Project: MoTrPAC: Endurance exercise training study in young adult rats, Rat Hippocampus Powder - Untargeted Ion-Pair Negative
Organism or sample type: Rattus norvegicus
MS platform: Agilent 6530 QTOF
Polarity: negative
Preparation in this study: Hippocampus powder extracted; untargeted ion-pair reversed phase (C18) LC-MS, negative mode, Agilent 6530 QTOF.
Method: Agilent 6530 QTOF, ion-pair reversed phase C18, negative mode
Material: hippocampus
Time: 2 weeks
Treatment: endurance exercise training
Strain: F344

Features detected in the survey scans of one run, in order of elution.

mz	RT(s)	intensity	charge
636.129	545	2.5e3	-
247.057	545	2.2e3	-
974.204	545	1.5e3	-
1102.243	545	1.4e3	-
1029.219	545	1.3e3	-
661.126	545	1.2e3	-
275.090	545	1.2e3	-
939.704	545	1.2e3	-
931.199	545	1.1e3	-
846.357	545	1.0e3	-
482.102	545	9.3e2	-
1007.238	546	1.9e3	1
671.076	546	1.6e3	-
395.087	546	1.4e3	-
1166.276	546	1.0e3	1
895.204	546	9.7e2	-
917.195	546	9.5e2	-
952.224	547	8.5e2	-
1097.251	548	2.0e3	-
881.189	548	1.2e3	-
762.067	548	1.1e3	-
903.172	548	1.1e3	-
1119.233	549	1.4e3	-
279.010	549	1.4e3	-
397.037	549	1.3e3	-
1141.218	549	8.9e2	-
964.176	549	8.5e2	-
1038.021	550	3.5e3	1
117.020	550	2.8e3	-
1148.219	551	1.4e3	1
1170.206	551	1.0e3	1
888.125	552	9.6e2	-
866.145	553	2.5e3	1
769.087	553	1.9e3	-
1055.197	553	1.9e3	1
304.061	553	1.7e3	-
1077.180	553	1.6e3	1
1033.213	553	1.3e3	1
564.064	553	1.2e3	-
557.092	554	1.5e3	-
421.066	554	1.4e3	-
632.102	554	1.3e3	-
654.082	554	1.3e3	-
768.127	555	1.8e3	-
59.015	555	9.3e2	-
868.140	556	3.2e3	1
1057.195	556	2.9e3	-
236.024	556	2.4e3	-
1035.209	556	2.0e3	-
783.094	556	1.2e3	-
890.121	556	1.1e3	-
61.989	557	3.0e3	-
720.099	557	2.4e3	-
322.045	557	2.3e3	-
717.125	557	2.2e3	-
960.201	557	2.0e3	-
805.077	557	1.4e3	-
404.150	557	1.1e3	-
711.031	558	3.9e3	-
820.048	558	1.7e3	-
711.105	558	1.6e3	-
705.014	558	1.3e3	-
973.113	558	1.3e3	-
951.132	558	1.2e3	-
714.082	558	1.1e3	-
798.063	559	4.0e3	1
672.007	559	2.9e3	-
669.033	559	2.7e3	-
1191.033	559	9.8e2	-
928.111	559	9.0e2	-
1197.049	560	1.8e3	1
685.004	560	1.1e3	-
1054.018	561	1.2e3	-
934.096	561	8.8e2	-
664.973	562	1.4e3	-
823.081	562	1.4e3	-
1177.200	562	1.3e3	1
912.110	562	1.3e3	-
810.170	562	1.3e3	-
1010.077	562	1.0e3	-
778.047	563	2.1e3	-
954.130	563	1.2e3	-
582.054	564	1.3e3	-
665.100	564	1.1e3	-
602.042	564	9.7e2	-
1142.117	564	8.6e2	-
819.072	565	3.3e3	1
994.116	565	2.2e3	-
614.129	566	2.0e3	-
1016.097	566	1.8e3	1
732.068	566	1.7e3	-
755.110	566	1.4e3	1
975.114	566	1.4e3	-
841.059	566	1.4e3	-
982.091	566	9.8e2	-
742.115	567	2.1e3	1
953.132	567	2.0e3	-
764.088	567	1.8e3	-
521.106	568	2.7e3	1
931.161	568	2.6e3	1
563.087	568	2.0e3	1
284.089	568	1.2e3	-
890.135	568	1.0e3	-
1096.046	568	1.0e3	-
997.081	568	9.5e2	-
754.050	568	9.2e2	-
696.159	568	9.0e2	-
302.099	569	3.8e3	1
88.041	569	1.0e3	-
615.087	569	8.6e2	-
580.057	570	1.9e3	1
645.095	570	1.2e3	-
1038.084	570	1.2e3	-
1044.094	570	1.2e3	1
546.109	570	9.8e2	-
676.094	570	8.7e2	-
1095.043	571	3.7e3	-
1023.113	571	2.1e3	-
387.043	571	1.9e3	-
499.129	571	1.8e3	-
718.141	571	1.3e3	-
1000.111	572	3.9e3	1
1004.115	572	3.6e3	1
1028.106	572	3.0e3	1
708.104	572	2.3e3	1
543.088	572	1.8e3	1
1026.100	572	1.7e3	-
998.099	572	1.6e3	-
612.064	572	1.6e3	1
742.046	572	1.5e3	-
505.063	572	1.4e3	-
759.114	572	1.3e3	1
937.149	572	1.3e3	-
740.117	572	1.3e3	-
976.115	572	1.2e3	-
907.074	572	1.1e3	-
1020.095	572	1.0e3	-
821.046	572	9.3e2	-
689.052	572	8.9e2	-
415.035	573	2.7e3	1
1177.153	573	1.9e3	1
710.043	573	9.6e2	-
929.054	573	9.5e2	-
831.074	573	9.2e2	-
435.118	574	1.9e3	-
653.079	574	1.8e3	-
130.051	574	1.7e3	-
385.087	574	9.6e2	-
456.048	575	3.0e3	-
478.031	575	1.7e3	-
905.132	575	1.4e3	-
397.086	575	1.1e3	-
450.032	575	9.9e2	-
610.061	575	9.4e2	-
1169.126	576	1.9e3	-
675.060	576	1.6e3	-
415.097	576	1.5e3	-
974.104	576	1.4e3	-
777.075	577	4.0e3	1
659.112	577	1.8e3	-
906.125	577	1.7e3	-
1147.146	577	1.6e3	1
974.112	577	1.5e3	-
862.056	577	1.3e3	-
996.090	577	1.3e3	-
928.108	577	1.1e3	-
1191.106	577	1.1e3	-
404.148	577	1.0e3	-
799.057	577	8.8e2	-
392.114	578	2.8e3	-
1183.076	578	2.0e3	-
961.085	578	1.7e3	-
878.052	578	1.4e3	-
941.099	578	1.2e3	-
1029.059	578	9.5e2	-
982.028	578	8.7e2	-
834.089	579	3.2e3	-
788.068	579	2.8e3	1
1084.090	579	1.9e3	1
682.127	579	1.8e3	-
709.032	579	1.8e3	-
917.127	579	1.7e3	-
1106.074	579	1.6e3	1
810.050	579	1.3e3	-
662.049	579	1.2e3	-
963.152	579	1.0e3	-
382.101	580	3.4e3	-
1152.054	580	2.6e3	1
135.030	580	1.8e3	-
639.045	580	1.5e3	-
990.028	580	1.4e3	1
939.108	580	1.4e3	-
740.026	580	9.3e2	-
547.002	580	8.7e2	-
1130.075	581	3.5e3	1
464.000	581	3.3e3	-
207.015	581	2.9e3	-
718.040	581	2.7e3	1
968.045	581	2.5e3	-
801.077	581	2.5e3	1
962.069	581	2.3e3	1
1067.034	581	1.3e3	-
358.056	581	1.2e3	-
790.078	581	1.2e3	-
823.060	581	1.2e3	-
548.979	581	1.2e3	-
146.966	581	1.1e3	-
845.038	581	9.9e2	-
1054.170	581	9.6e2	-
1053.072	581	8.5e2	-
929.006	582	3.7e3	1
526.996	582	2.0e3	-
672.022	582	1.9e3	-
950.989	582	1.5e3	-
1069.073	582	1.4e3	-
138.972	582	1.3e3	-
768.094	582	9.6e2	-
762.003	582	8.9e2	-
678.096	583	2.5e3	1
889.982	583	1.6e3	-
1093.016	583	1.3e3	-
504.077	584	3.2e3	1
628.010	584	1.9e3	-
806.998	584	1.1e3	-
424.978	584	1.1e3	-
184.986	585	1.5e3	-
1004.991	585	1.2e3	-
369.276	585	1.1e3	-
191.020	585	9.3e2	-
61.989	586	2.6e3	-
282.954	586	2.1e3	-
561.966	586	1.6e3	-
1146.069	586	1.5e3	1
928.060	586	1.3e3	-
678.012	586	1.1e3	-
137.038	586	1.0e3	-
708.140	586	9.1e2	-
683.129	586	9.1e2	-
959.986	587	3.6e3	-
539.984	587	1.7e3	-
1057.950	587	9.6e2	-
938.003	588	2.6e3	-
59.015	588	2.0e3	-
827.044	588	1.7e3	1
659.934	588	8.7e2	-
627.089	588	8.6e2	-
882.033	589	3.6e3	-
306.077	589	2.4e3	-
1180.030	589	1.9e3	-
1068.118	589	1.8e3	-
119.036	589	9.2e2	-
696.143	590	2.5e3	1
1104.047	590	2.3e3	1
1129.119	590	1.8e3	-
662.102	590	1.1e3	-
771.075	590	9.3e2	-
1011.178	590	8.8e2	-
1048.076	591	3.9e3	1
782.014	591	3.3e3	1
436.958	591	3.0e3	-
798.934	591	2.6e3	-
641.205	591	1.7e3	-
1102.078	591	1.6e3	-
820.918	591	1.3e3	-
1045.139	591	1.0e3	-
885.968	592	3.4e3	1
1169.091	592	2.1e3	1
1135.109	592	1.5e3	1
1042.059	592	1.1e3	-
742.993	592	1.1e3	-
545.973	592	1.0e3	-
1018.982	593	4.0e3	1
1062.945	593	3.6e3	1
720.012	593	2.8e3	1
722.950	593	2.5e3	-
612.011	593	1.2e3	-
863.987	593	1.1e3	-
907.950	593	1.1e3	-
1122.015	593	1.0e3	-
648.975	593	9.5e2	-
345.009	593	8.6e2	-
912.074	594	2.0e3	-
685.003	594	1.6e3	-
530.007	594	1.5e3	-
1056.934	594	1.2e3	-
78.961	594	1.1e3	-
826.036	594	1.0e3	-
973.000	594	1.0e3	-
594.059	594	9.7e2	-
999.232	594	9.7e2	-
1134.017	594	9.4e2	-
686.050	594	8.8e2	-
708.995	595	3.1e3	-
869.048	595	2.4e3	-
772.038	595	2.3e3	-
868.071	595	2.2e3	-
905.964	595	1.7e3	-
1143.973	595	1.7e3	-
1021.083	595	1.6e3	-
441.041	595	1.5e3	-
1171.960	595	1.4e3	-
1147.042	595	1.2e3	-
1070.973	595	1.2e3	-
1108.099	595	9.9e2	-
681.073	596	3.1e3	-
807.046	596	2.0e3	1
1136.026	596	1.6e3	-
773.085	596	1.4e3	-
730.978	596	1.1e3	-
1172.013	596	9.3e2	-
1120.028	597	2.7e3	1
1158.007	597	2.6e3	1
532.981	597	1.7e3	-
803.974	597	1.6e3	-
369.001	597	1.6e3	-
1054.982	597	1.2e3	-
1131.980	597	9.7e2	-
893.898	597	9.4e2	-
1175.036	598	3.6e3	1
693.001	598	3.5e3	-
1109.984	598	3.4e3	-
1142.011	598	2.1e3	1
818.010	598	1.8e3	-
1022.951	598	1.3e3	-
682.958	598	1.3e3	-
831.964	598	1.2e3	-
980.931	598	1.1e3	-
697.180	598	1.0e3	-
839.989	598	9.8e2	-
986.100	598	9.6e2	-
673.966	598	9.4e2	-
1197.019	599	2.8e3	1
802.014	599	1.8e3	-
674.991	599	1.5e3	-
552.998	599	1.5e3	-
918.997	599	1.3e3	-
1002.005	599	1.2e3	-
891.014	599	1.1e3	-
1102.017	599	8.7e2	-
769.990	600	2.9e3	1
670.962	600	1.4e3	-
513.006	600	1.4e3	-
1023.988	600	1.1e3	-
1123.993	600	9.7e2	-
945.113	600	9.7e2	-
662.013	601	2.6e3	1
674.084	601	1.6e3	-
683.994	601	1.2e3	-
518.086	602	1.6e3	1
683.215	602	1.2e3	-
612.148	602	1.0e3	-
615.987	603	9.6e2	-
604.106	604	1.7e3	-
485.101	604	1.7e3	-
720.147	604	1.2e3	1
633.127	604	9.6e2	-
662.157	605	2.0e3	-
916.213	605	9.5e2	1
720.140	606	1.5e3	1
558.063	606	1.1e3	-
617.962	607	9.7e2	-
803.837	608	8.8e2	-
404.131	611	2.3e3	1
338.989	611	1.4e3	-
867.965	611	1.1e3	-
845.983	611	1.0e3	-
527.972	611	8.8e2	-
700.966	612	3.4e3	1
722.949	612	2.2e3	-
1040.960	612	1.5e3	-
1127.997	612	1.4e3	-
744.127	612	1.3e3	1
1062.942	612	1.3e3	-
426.112	612	1.0e3	-
1018.978	612	1.0e3	-
762.167	613	1.5e3	-
390.115	613	1.4e3	-
726.171	615	1.8e3	-
435.138	615	1.8e3	-
762.082	615	1.2e3	-
302.043	615	1.1e3	-
217.066	616	2.4e3	-
59.015	616	1.2e3	-
784.065	616	9.5e2	-
444.069	617	1.6e3	-
387.023	617	1.1e3	-
909.380	618	2.7e3	1
734.159	619	8.9e2	-
61.989	620	3.3e3	-
683.166	621	2.3e3	1
572.219	621	1.6e3	-
495.021	621	1.1e3	-
796.060	621	1.0e3	-
517.001	621	9.8e2	-
752.095	622	2.8e3	1
410.043	622	2.3e3	-
1043.160	622	2.1e3	1
774.075	622	1.9e3	-
1065.137	622	1.6e3	-
748.160	622	1.1e3	-
